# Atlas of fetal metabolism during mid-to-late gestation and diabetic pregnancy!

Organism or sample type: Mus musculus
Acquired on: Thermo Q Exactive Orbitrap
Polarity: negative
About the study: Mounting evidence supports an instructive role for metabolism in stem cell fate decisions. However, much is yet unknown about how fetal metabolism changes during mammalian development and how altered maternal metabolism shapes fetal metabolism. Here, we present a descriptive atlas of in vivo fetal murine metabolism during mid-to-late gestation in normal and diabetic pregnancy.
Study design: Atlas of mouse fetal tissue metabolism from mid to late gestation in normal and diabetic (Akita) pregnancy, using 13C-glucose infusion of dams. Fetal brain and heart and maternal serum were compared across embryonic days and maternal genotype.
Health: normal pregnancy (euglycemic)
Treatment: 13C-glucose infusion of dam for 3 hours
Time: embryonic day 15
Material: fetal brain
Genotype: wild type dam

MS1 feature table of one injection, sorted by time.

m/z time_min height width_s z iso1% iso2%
269.138 1.67 1.4e5 18 - - -
276.232 1.67 1.3e5 21 - - -
198.185 1.67 1.1e5 15 - - -
412.187 1.67 1.1e5 21 - - -
401.158 1.67 1.1e5 18 - - -
341.242 1.67 1.0e5 18 - - -
341.279 1.67 8.0e4 24 - - -
306.206 1.67 7.1e4 21 - - -
227.247 1.67 7.1e4 17 - - -
797.556 1.67 6.7e4 35 - - -
255.288 1.67 6.7e4 17 - - -
801.572 1.67 6.6e4 38 - - -
528.307 1.67 4.7e4 21 - - -
70.317 1.67 3.8e4 18 - - -
210.148 1.67 3.7e4 15 - - -
308.222 1.72 1.8e5 18 - - -
280.200 1.72 1.5e5 23 - - -
599.316 1.72 1.3e5 27 1 45 -
270.115 1.72 9.4e4 12 - - -
187.132 1.72 8.1e4 21 - - -
604.323 1.72 7.9e4 18 - - -
462.297 1.72 7.2e4 21 - - -
213.148 1.72 6.1e4 23 - - -
580.322 1.72 5.1e4 18 - - -
201.148 1.72 4.5e4 12 - - -
241.143 1.72 3.8e4 27 - - -
343.189 1.77 1.9e5 18 - - -
478.291 1.77 1.7e5 24 - - -
436.281 1.77 1.6e5 24 1 28 -
280.229 1.77 1.5e5 27 - - -
141.090 1.77 1.4e5 24 - - -
409.234 1.77 1.2e5 24 - - -
326.232 1.77 1.2e5 18 - - -
482.251 1.77 9.0e4 30 2 60 -
464.312 1.77 9.0e4 21 - - -
387.182 1.77 8.0e4 32 - - -
806.587 1.77 7.8e4 35 - - -
182.971 1.77 7.8e4 325 - - -
185.116 1.77 7.0e4 21 - - -
734.909 1.77 6.3e4 21 - - -
243.159 1.77 6.2e4 30 - - -
199.132 1.77 5.1e4 15 - - -
778.556 1.77 4.7e4 44 - - -
280.293 1.82 1.5e5 27 - - -
554.306 1.82 1.4e5 18 - - -
242.175 1.82 1.3e5 15 - - -
431.135 1.82 1.1e5 32 - - -
257.138 1.82 9.8e4 15 - - -
465.142 1.82 9.6e4 15 - - -
99.043 1.82 7.3e4 27 - - -
143.069 1.82 7.1e4 65 - - -
170.117 1.87 2.1e5 35 - - -
232.067 1.87 1.9e5 15 - - -
528.290 1.87 1.1e5 21 - - -
173.116 1.87 1.1e5 24 - - -
345.205 1.87 9.3e4 15 - - -
415.138 1.87 6.4e4 18 - - -
227.127 1.87 5.3e4 27 - - -
241.106 1.87 5.1e4 21 - - -
313.118 1.92 2.0e5 15 - - -
188.037 1.92 1.5e5 9 - - -
171.101 1.92 1.3e5 24 - - -
227.176 1.92 1.2e5 33 - - -
127.075 1.92 1.1e5 18 - - -
201.111 1.92 9.7e4 18 - - -
145.085 1.92 9.5e4 12 - - -
280.207 1.92 8.2e4 22 - - -
136.039 1.92 7.0e4 15 - - -
155.069 1.92 6.3e4 27 - - -
916.465 1.92 6.3e4 12 2 123 -
213.112 1.92 6.0e4 18 - - -
156.101 1.92 5.1e4 24 - - -
243.122 1.92 4.9e4 18 - - -
215.091 1.92 3.9e4 69 - - -
227.091 1.92 3.7e4 34 - - -
183.101 1.97 2.1e5 15 - - -
178.049 1.97 1.5e5 35 - - -
157.085 1.97 1.5e5 15 - - -
172.132 1.97 1.5e5 9 - - -
189.111 1.97 1.2e5 12 - - -
218.048 1.97 9.2e4 12 - - -
378.239 1.97 8.9e4 9 - - -
169.085 1.97 7.4e4 24 - - -
246.079 1.97 7.3e4 30 - - -
185.080 1.97 6.8e4 65 - - -
278.105 1.97 6.0e4 9 - - -
187.096 1.97 6.0e4 45 - - -
200.127 1.97 5.6e4 24 - - -
152.070 1.97 4.9e4 33 - - -
229.107 1.97 3.9e4 12 - - -
175.096 1.97 3.7e4 12 - - -
145.049 2.02 1.8e5 51 - - -
159.064 2.02 8.3e4 16 - - -
173.080 2.02 8.1e4 25 - - -
226.107 2.02 7.9e4 34 - - -
604.030 2.02 7.0e4 9 - - -
233.101 2.02 5.5e4 18 - - -
597.023 2.02 5.3e4 13 - - -
113.059 2.02 5.1e4 49 - - -
170.080 2.02 5.0e4 38 - - -
216.122 2.02 3.9e4 16 - - -
158.080 2.07 1.5e5 45 - - -
140.070 2.07 9.6e4 73 - - -
184.060 2.07 7.9e4 85 - - -
310.128 2.07 5.3e4 29 - - -
156.065 2.07 4.9e4 50 - - -
201.075 2.07 4.6e4 84 - - -
102.062 2.07 4.2e4 98 - - -
244.117 2.07 3.8e4 38 - - -
215.054 2.07 3.6e4 25 - - -
876.517 2.07 2.5e4 60 - - -
249.087 2.07 2.5e4 32 - - -
342.165 2.07 2.1e4 48 - - -
172.990 2.13 1.5e5 16 - - -
182.954 2.13 7.3e4 25 - - -
93.033 2.13 4.0e4 136 - - -
242.102 2.13 3.3e4 41 - - -
179.010 2.18 1.7e5 26 - - -
126.000 2.18 4.9e4 35 - - -
206.021 2.18 4.2e4 16 - - -
242.006 2.18 3.7e4 16 - - -
151.038 2.18 2.8e4 61 - - -
166.029 2.18 2.3e4 79 - - -
182.996 2.18 1.7e4 22 - - -
237.090 2.24 1.3e5 73 - - -
200.037 2.24 4.3e4 25 - - -
231.133 2.24 3.8e4 48 - - -
121.063 2.28 8.7e4 32 - - -
149.026 2.28 8.2e4 35 - - -
182.973 2.28 2.6e4 124 - - -
275.102 2.28 2.1e4 38 - - -
188.033 2.28 1.7e4 35 - - -
192.101 2.28 1.6e4 45 - - -
296.081 2.34 1.3e5 32 - - -
77.038 2.34 4.9e4 32 - - -
166.021 2.34 1.7e4 73 - - -
125.059 2.34 1.5e4 57 - - -
120.992 2.39 1.5e5 13 - - -
121.032 2.39 1.3e5 32 - - -
121.014 2.39 1.2e5 26 - - -
232.117 2.39 7.1e4 48 - - -
121.021 2.39 4.2e4 22 - - -
139.005 2.39 4.1e4 111 - - -
184.951 2.39 2.5e4 73 - - -
328.154 2.39 1.7e4 80 - - -
206.138 2.39 1.6e4 19 - - -
188.985 2.44 1.5e5 16 - - -
146.026 2.44 8.9e4 41 - - -
121.037 2.44 7.8e4 26 - - -
182.954 2.44 6.9e4 60 - - -
121.009 2.44 4.7e4 38 - - -
174.021 2.44 4.3e4 41 - - -
127.050 2.44 3.5e4 41 - - -
126.054 2.44 2.9e4 96 - - -
182.979 2.44 2.7e4 35 - - -
307.165 2.44 1.7e4 86 - - -
241.081 2.50 1.6e5 32 - - -
121.013 2.50 1.5e5 38 - - -
121.031 2.50 8.1e4 32 - - -
123.900 2.50 5.3e4 48 - - -
242.981 2.50 5.2e4 35 - - -
304.077 2.50 5.1e4 26 - - -
121.019 2.50 4.6e4 26 - - -
277.058 2.50 4.6e4 26 - - -
114.935 2.50 3.6e4 32 - - -
125.898 2.50 2.0e4 22 - - -
183.064 2.50 1.7e4 26 - - -
479.212 2.50 1.5e4 19 - - -
342.133 2.50 1.2e4 29 - - -
121.039 2.55 1.9e5 26 - - -
257.076 2.55 4.4e4 29 - - -
132.866 2.55 3.4e4 41 - - -
411.186 2.55 3.2e4 29 - - -
116.933 2.55 2.4e4 19 - - -
134.863 2.55 1.9e4 26 - - -
709.347 2.55 1.8e4 35 - - -
279.055 2.55 1.3e4 13 - - -
210.006 2.60 9.0e4 29 - - -
121.011 2.60 7.1e4 29 - - -
130.929 2.60 5.3e4 57 - - -
699.670 2.60 3.9e4 22 - - -
166.060 2.60 2.1e4 22 - - -
128.070 2.60 1.4e4 42 - - -
194.011 2.66 2.0e5 35 1 13 -
184.966 2.66 4.5e4 38 - - -
105.934 2.66 3.2e4 38 - - -
700.004 2.66 1.8e4 19 - - -
277.118 2.66 1.5e4 41 - - -
151.049 2.71 2.1e5 25 - - -
144.011 2.71 1.0e5 41 - - -
100.021 2.71 9.0e4 44 - - -
85.003 2.71 1.5e4 77 - - -
121.044 2.76 7.0e4 16 - - -
144.065 2.76 5.4e4 48 - - -
191.081 2.76 5.2e4 38 - - -
187.107 2.76 3.0e4 57 - - -
272.017 2.76 2.7e4 109 - - -
121.047 2.76 2.6e4 26 - - -
197.021 2.76 2.3e4 29 - - -
276.053 2.76 2.3e4 38 - - -
